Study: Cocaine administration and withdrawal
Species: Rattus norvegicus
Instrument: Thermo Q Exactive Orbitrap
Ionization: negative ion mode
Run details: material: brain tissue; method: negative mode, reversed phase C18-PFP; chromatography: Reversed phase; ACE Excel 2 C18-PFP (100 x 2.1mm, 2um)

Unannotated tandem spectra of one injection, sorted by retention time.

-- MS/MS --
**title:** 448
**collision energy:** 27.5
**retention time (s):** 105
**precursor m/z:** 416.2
| mass/charge | rel_int [%] |
| --- | --- |
| 125.0 | 100 |
| 125.9 | 5 |
| 176.1 | 9 |
| 218.0 | 6 |
| 230.0 | 29 |
| 290.1 | 26 |
| 373.2 | 24 |
| 374.2 | 26 |
| 375.2 | 5 |
| 398.2 | 4 |

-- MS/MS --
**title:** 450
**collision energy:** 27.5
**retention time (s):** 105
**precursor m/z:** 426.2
| mass/charge | rel_int [%] |
| --- | --- |
| 134.9 | 100 |
| 136.1 | 7 |
| 158.0 | 18 |
| 176.0 | 4 |
| 218.0 | 11 |
| 230.0 | 26 |
| 290.1 | 58 |
| 291.1 | 7 |
| 347.1 | 4 |
| 384.2 | 13 |

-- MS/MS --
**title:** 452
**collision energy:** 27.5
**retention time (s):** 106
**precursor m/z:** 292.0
| mass/charge | rel_int [%] |
| --- | --- |
| 101.1 | 5 |
| 130.1 | 13 |
| 161.0 | 6 |
| 172.1 | 4 |
| 201.9 | 100 |
| 232.0 | 10 |
| 244.0 | 41 |
| 274.0 | 7 |

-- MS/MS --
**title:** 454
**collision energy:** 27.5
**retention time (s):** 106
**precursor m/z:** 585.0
| mass/charge | rel_int [%] |
| --- | --- |
| 202.0 | 17 |
| 244.2 | 7 |
| 292.1 | 100 |

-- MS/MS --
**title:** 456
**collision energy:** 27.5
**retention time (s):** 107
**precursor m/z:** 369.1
| mass/charge | rel_int [%] |
| --- | --- |
| 169.0 | 9 |
| 181.1 | 12 |
| 199.0 | 42 |
| 202.1 | 33 |
| 211.1 | 6 |
| 243.0 | 29 |
| 249.0 | 11 |
| 261.1 | 24 |
| 271.1 | 9 |
| 279.2 | 9 |
| 296.1 | 6 |
| 352.0 | 100 |

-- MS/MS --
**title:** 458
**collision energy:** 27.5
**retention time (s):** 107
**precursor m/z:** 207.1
| mass/charge | rel_int [%] |
| --- | --- |
| 189.9 | 100 |

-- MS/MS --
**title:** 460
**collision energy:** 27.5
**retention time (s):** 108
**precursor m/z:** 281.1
| mass/charge | rel_int [%] |
| --- | --- |
| 135.0 | 100 |
| 136.0 | 6 |
| 191.0 | 8 |
| 249.1 | 5 |
| 262.9 | 13 |

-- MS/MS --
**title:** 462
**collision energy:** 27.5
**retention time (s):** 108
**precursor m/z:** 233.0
| mass/charge | rel_int [%] |
| --- | --- |
| 153.0 | 100 |

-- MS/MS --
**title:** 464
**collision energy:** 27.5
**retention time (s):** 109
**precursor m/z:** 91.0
| mass/charge | rel_int [%] |
| --- | --- |
| 59.1 | 7 |
| 70.9 | 8 |
| 88.9 | 4 |
| 90.9 | 100 |

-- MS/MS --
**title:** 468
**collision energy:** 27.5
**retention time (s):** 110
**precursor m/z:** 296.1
| mass/charge | rel_int [%] |
| --- | --- |
| 132.9 | 10 |
| 150.0 | 100 |
| 151.0 | 7 |
| 164.1 | 7 |
| 191.0 | 4 |
| 206.0 | 11 |
| 263.9 | 6 |

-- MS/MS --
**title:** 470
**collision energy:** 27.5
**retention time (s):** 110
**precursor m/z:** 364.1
| mass/charge | rel_int [%] |
| --- | --- |
| 277.1 | 100 |
| 278.2 | 9 |

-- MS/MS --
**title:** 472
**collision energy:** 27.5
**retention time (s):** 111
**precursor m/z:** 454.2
| mass/charge | rel_int [%] |
| --- | --- |
| 214.0 | 7 |
| 256.1 | 11 |
| 274.0 | 100 |

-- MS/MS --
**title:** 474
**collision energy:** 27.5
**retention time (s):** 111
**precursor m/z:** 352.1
| mass/charge | rel_int [%] |
| --- | --- |
| 308.0 | 100 |

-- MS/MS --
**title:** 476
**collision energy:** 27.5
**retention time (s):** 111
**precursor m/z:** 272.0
| mass/charge | rel_int [%] |
| --- | --- |
| 192.0 | 100 |
| 193.0 | 8 |

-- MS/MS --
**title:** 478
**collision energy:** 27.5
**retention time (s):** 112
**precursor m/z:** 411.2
| mass/charge | rel_int [%] |
| --- | --- |
| 128.0 | 100 |
| 134.0 | 63 |
| 282.1 | 19 |

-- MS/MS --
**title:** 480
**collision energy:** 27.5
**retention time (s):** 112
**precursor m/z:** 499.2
| mass/charge | rel_int [%] |
| --- | --- |
| 179.1 | 4 |
| 226.1 | 9 |
| 254.1 | 14 |
| 272.0 | 100 |

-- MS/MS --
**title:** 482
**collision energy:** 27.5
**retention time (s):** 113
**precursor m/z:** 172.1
| mass/charge | rel_int [%] |
| --- | --- |
| 154.0 | 100 |
| 172.1 | 25 |

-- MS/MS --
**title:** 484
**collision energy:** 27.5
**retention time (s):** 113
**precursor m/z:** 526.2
| mass/charge | rel_int [%] |
| --- | --- |
| 308.1 | 11 |
| 379.2 | 6 |
| 439.2 | 100 |
| 440.3 | 23 |

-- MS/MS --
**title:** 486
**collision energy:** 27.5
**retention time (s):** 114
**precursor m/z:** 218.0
| mass/charge | rel_int [%] |
| --- | --- |
| 174.0 | 100 |

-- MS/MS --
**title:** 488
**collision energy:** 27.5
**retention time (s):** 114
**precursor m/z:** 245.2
| mass/charge | rel_int [%] |
| --- | --- |
| 129.0 | 6 |
| 170.0 | 6 |
| 173.0 | 100 |
| 227.1 | 20 |

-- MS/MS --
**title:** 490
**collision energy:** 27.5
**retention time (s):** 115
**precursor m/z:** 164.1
| mass/charge | rel_int [%] |
| --- | --- |
| 147.0 | 100 |
| 164.0 | 50 |

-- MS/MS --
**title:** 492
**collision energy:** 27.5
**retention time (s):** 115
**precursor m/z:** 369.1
| mass/charge | rel_int [%] |
| --- | --- |
| 190.0 | 13 |
| 199.0 | 6 |
| 202.0 | 5 |
| 207.1 | 8 |
| 243.0 | 6 |
| 259.0 | 30 |
| 261.1 | 25 |
| 279.0 | 20 |
| 320.9 | 5 |
| 333.2 | 51 |
| 351.1 | 100 |
| 352.1 | 9 |
| 369.2 | 11 |

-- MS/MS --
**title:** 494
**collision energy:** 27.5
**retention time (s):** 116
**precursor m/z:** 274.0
| mass/charge | rel_int [%] |
| --- | --- |
| 192.0 | 6 |
| 194.2 | 100 |

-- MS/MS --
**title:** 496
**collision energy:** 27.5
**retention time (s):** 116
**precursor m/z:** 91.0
| mass/charge | rel_int [%] |
| --- | --- |
| 59.0 | 6 |
| 70.9 | 10 |
| 88.9 | 4 |
| 90.9 | 100 |

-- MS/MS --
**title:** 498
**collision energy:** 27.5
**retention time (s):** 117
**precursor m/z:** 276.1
| mass/charge | rel_int [%] |
| --- | --- |
| 192.0 | 4 |
| 193.1 | 10 |
| 194.0 | 54 |
| 195.0 | 100 |
| 196.1 | 11 |

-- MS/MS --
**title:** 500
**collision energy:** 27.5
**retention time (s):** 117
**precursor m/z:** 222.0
| mass/charge | rel_int [%] |
| --- | --- |
| 178.2 | 100 |

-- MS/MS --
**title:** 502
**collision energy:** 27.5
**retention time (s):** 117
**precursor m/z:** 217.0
| mass/charge | rel_int [%] |
| --- | --- |
| 79.9 | 6 |
| 81.0 | 15 |
| 137.0 | 100 |
| 138.0 | 8 |
| 216.9 | 8 |

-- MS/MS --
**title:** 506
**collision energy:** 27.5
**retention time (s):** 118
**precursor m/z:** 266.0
| mass/charge | rel_int [%] |
| --- | --- |
| 134.0 | 100 |
| 222.1 | 4 |

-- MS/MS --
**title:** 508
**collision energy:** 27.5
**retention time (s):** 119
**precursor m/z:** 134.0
| mass/charge | rel_int [%] |
| --- | --- |
| 101.0 | 2 |
| 105.9 | 1 |
| 106.9 | 1 |
| 134.0 | 100 |

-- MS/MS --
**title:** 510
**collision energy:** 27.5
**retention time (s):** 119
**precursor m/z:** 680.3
| mass/charge | rel_int [%] |
| --- | --- |
| 194.1 | 9 |
| 221.1 | 13 |
| 323.1 | 5 |
| 383.1 | 25 |
| 384.2 | 4 |
| 407.1 | 15 |
| 485.1 | 100 |
| 486.1 | 14 |
| 585.8 | 12 |
| 634.8 | 6 |
| 662.7 | 14 |
| 671.9 | 15 |

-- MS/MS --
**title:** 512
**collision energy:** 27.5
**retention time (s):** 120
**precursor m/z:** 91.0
| mass/charge | rel_int [%] |
| --- | --- |
| 59.0 | 4 |
| 71.0 | 8 |
| 89.0 | 4 |
| 90.9 | 100 |

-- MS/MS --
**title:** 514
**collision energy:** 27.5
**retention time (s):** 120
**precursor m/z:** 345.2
| mass/charge | rel_int [%] |
| --- | --- |
| 263.1 | 18 |
| 265.0 | 100 |
| 266.2 | 14 |

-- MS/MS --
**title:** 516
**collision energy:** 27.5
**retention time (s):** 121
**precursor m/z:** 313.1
| mass/charge | rel_int [%] |
| --- | --- |
| 233.0 | 100 |
| 234.1 | 15 |
| 268.1 | 6 |

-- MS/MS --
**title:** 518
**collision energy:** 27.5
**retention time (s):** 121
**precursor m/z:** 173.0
| mass/charge | rel_int [%] |
| --- | --- |
| 93.0 | 13 |
| 108.8 | 2 |
| 128.9 | 3 |
| 146.0 | 54 |
| 147.0 | 6 |
| 153.9 | 8 |
| 154.9 | 4 |
| 172.9 | 100 |

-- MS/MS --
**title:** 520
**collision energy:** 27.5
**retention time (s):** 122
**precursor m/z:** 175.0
| mass/charge | rel_int [%] |
| --- | --- |
| 93.0 | 3 |
| 94.0 | 3 |
| 146.1 | 2 |
| 147.0 | 9 |
| 148.0 | 2 |
| 159.0 | 36 |
| 160.0 | 4 |
| 175.0 | 100 |

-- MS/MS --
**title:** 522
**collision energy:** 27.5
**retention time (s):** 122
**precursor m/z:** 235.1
| mass/charge | rel_int [%] |
| --- | --- |
| 74.0 | 11 |
| 160.0 | 100 |
| 161.1 | 6 |
| 191.0 | 58 |

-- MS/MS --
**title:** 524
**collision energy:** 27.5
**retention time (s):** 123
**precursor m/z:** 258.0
| mass/charge | rel_int [%] |
| --- | --- |
| 80.9 | 8 |
| 178.0 | 100 |
| 179.1 | 12 |

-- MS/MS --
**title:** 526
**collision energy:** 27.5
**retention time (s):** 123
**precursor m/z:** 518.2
| mass/charge | rel_int [%] |
| --- | --- |
| 194.0 | 100 |

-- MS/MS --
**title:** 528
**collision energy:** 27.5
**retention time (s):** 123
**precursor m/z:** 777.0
| mass/charge | rel_int [%] |
| --- | --- |
| 258.0 | 100 |

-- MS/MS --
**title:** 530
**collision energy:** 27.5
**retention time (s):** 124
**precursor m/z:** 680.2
| mass/charge | rel_int [%] |
| --- | --- |
| 194.1 | 13 |
| 221.0 | 15 |
| 338.1 | 11 |
| 383.1 | 23 |
| 407.1 | 49 |
| 408.1 | 6 |
| 425.2 | 6 |
| 485.1 | 100 |
| 486.1 | 16 |
| 661.2 | 5 |

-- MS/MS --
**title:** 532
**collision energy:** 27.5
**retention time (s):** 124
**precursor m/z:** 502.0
| mass/charge | rel_int [%] |
| --- | --- |
| 179.1 | 15 |
| 323.0 | 100 |
| 457.5 | 4 |

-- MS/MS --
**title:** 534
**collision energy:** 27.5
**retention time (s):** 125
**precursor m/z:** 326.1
| mass/charge | rel_int [%] |
| --- | --- |
| 164.0 | 17 |
| 236.1 | 100 |
| 266.0 | 6 |
| 278.1 | 51 |
| 308.0 | 4 |

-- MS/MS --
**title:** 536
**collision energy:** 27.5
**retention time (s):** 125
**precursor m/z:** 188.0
| mass/charge | rel_int [%] |
| --- | --- |
| 144.1 | 100 |

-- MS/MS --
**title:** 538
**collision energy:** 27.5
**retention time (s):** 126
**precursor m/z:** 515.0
| mass/charge | rel_int [%] |
| --- | --- |
| 164.0 | 5 |
| 187.9 | 100 |
| 236.1 | 12 |
| 278.0 | 4 |
| 326.0 | 77 |

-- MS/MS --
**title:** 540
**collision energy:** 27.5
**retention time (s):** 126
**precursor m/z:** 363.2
| mass/charge | rel_int [%] |
| --- | --- |
| 222.1 | 9 |
| 237.0 | 100 |
| 238.1 | 13 |
| 281.0 | 4 |
| 283.1 | 11 |

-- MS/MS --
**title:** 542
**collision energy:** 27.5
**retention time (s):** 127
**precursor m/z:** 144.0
| mass/charge | rel_int [%] |
| --- | --- |
| 99.0 | 1 |
| 124.9 | 2 |
| 144.0 | 100 |

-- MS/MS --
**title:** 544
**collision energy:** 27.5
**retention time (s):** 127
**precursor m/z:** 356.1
| mass/charge | rel_int [%] |
| --- | --- |
| 194.1 | 100 |

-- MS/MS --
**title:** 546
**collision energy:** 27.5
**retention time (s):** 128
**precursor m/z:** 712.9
| mass/charge | rel_int [%] |
| --- | --- |
| 356.1 | 100 |

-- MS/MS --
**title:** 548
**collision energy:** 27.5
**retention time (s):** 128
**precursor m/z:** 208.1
| mass/charge | rel_int [%] |
| --- | --- |
| 120.0 | 18 |
| 121.0 | 9 |
| 146.0 | 7 |
| 164.0 | 100 |
| 190.0 | 6 |

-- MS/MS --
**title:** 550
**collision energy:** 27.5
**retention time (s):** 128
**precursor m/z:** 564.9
| mass/charge | rel_int [%] |
| --- | --- |
| 194.1 | 5 |
| 356.1 | 100 |

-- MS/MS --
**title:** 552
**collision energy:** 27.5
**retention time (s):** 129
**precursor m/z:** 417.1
| mass/charge | rel_int [%] |
| --- | --- |
| 207.1 | 7 |
| 208.2 | 100 |

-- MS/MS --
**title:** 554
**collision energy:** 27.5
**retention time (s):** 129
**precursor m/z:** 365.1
| mass/charge | rel_int [%] |
| --- | --- |
| 203.1 | 22 |
| 274.9 | 100 |
| 305.1 | 8 |
| 317.1 | 32 |

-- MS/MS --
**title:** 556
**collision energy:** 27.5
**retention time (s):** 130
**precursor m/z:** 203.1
| mass/charge | rel_int [%] |
| --- | --- |
| 115.9 | 27 |
| 141.9 | 11 |
| 159.0 | 100 |
| 186.1 | 8 |

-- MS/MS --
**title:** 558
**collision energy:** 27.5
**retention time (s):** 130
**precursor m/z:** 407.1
| mass/charge | rel_int [%] |
| --- | --- |
| 203.1 | 100 |

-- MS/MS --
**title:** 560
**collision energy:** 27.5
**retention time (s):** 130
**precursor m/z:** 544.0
| mass/charge | rel_int [%] |
| --- | --- |
| 203.0 | 100 |

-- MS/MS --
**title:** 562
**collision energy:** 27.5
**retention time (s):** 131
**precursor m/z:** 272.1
| mass/charge | rel_int [%] |
| --- | --- |
| 153.1 | 9 |
| 190.0 | 9 |
| 192.0 | 100 |
| 193.0 | 12 |
| 210.2 | 6 |
| 254.0 | 21 |

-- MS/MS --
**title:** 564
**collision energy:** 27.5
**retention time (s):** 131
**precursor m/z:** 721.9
| mass/charge | rel_int [%] |
| --- | --- |
| 518.1 | 100 |
| 703.2 | 9 |

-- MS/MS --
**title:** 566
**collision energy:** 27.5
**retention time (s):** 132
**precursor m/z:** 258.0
| mass/charge | rel_int [%] |
| --- | --- |
| 178.0 | 100 |
| 179.0 | 9 |
| 194.0 | 5 |

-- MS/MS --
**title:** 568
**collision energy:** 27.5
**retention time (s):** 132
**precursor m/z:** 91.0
| mass/charge | rel_int [%] |
| --- | --- |
| 58.9 | 8 |
| 70.9 | 9 |
| 89.0 | 5 |
| 91.0 | 100 |

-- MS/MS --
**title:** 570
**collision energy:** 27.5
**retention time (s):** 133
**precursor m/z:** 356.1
| mass/charge | rel_int [%] |
| --- | --- |
| 194.2 | 100 |
